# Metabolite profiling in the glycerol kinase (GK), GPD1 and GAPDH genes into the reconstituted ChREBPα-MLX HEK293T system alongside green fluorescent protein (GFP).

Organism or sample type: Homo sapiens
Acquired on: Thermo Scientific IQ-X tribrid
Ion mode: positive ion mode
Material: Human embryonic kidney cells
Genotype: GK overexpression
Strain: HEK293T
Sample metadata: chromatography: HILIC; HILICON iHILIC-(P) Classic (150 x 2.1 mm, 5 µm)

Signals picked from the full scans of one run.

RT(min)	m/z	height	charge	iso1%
14.98	424.865	1.1e6	1	5
14.98	296.919	1.1e6	-	-
14.98	402.883	9.8e5	1	5
15.05	568.785	8.3e5	1	6
15.05	502.814	8.1e5	1	5
15.07	356.857	2.9e6	1	3
15.07	396.849	2.0e6	1	3
15.07	462.821	1.3e6	1	5
15.10	250.892	7.1e6	1	2
15.10	290.885	5.7e6	1	2
15.10	334.875	9.8e5	1	4
15.10	224.913	9.2e5	-	-
15.12	144.928	1.7e7	1	1
15.12	184.920	6.5e6	1	1
15.12	372.831	1.7e6	1	4
15.12	412.823	1.2e6	1	4
15.12	478.795	9.1e5	1	5
15.15	306.859	3.4e6	1	2
15.15	428.797	8.3e5	-	-
15.15	494.769	6.8e5	-	-
15.17	266.866	4.8e6	1	2
15.17	200.894	4.8e6	1	1
15.17	78.956	3.1e6	-	-
15.17	322.833	2.1e6	1	2
15.17	388.805	1.0e6	1	4
15.20	160.902	1.4e7	1	1
15.20	282.840	3.7e6	1	2
15.20	404.779	6.7e5	1	3
15.22	94.930	6.2e6	-	-
15.22	216.868	2.9e6	1	1
15.22	338.807	1.1e6	1	3
15.25	78.956	2.3e6	-	-
15.25	298.814	2.3e6	1	2
15.25	96.928	1.1e6	-	-
15.28	176.876	8.5e6	1	1
15.28	232.842	8.8e5	-	-
15.28	314.788	7.3e5	1	3
15.36	94.930	5.5e6	-	-
15.55	114.066	1.6e6	1	4
15.55	118.086	1.5e6	1	5
15.55	116.071	8.4e5	-	-
15.55	171.149	8.1e5	1	9
15.55	74.097	8.1e5	-	-
15.58	128.954	7.1e5	-	-
16.61	74.097	6.8e5	-	-
16.85	74.097	7.0e5	-	-
17.07	74.097	7.1e5	-	-
17.45	74.097	7.4e5	-	-
17.51	74.097	7.1e5	-	-
17.86	74.097	7.4e5	-	-
17.94	228.100	3.1e6	1	7
17.94	212.095	1.7e6	-	-
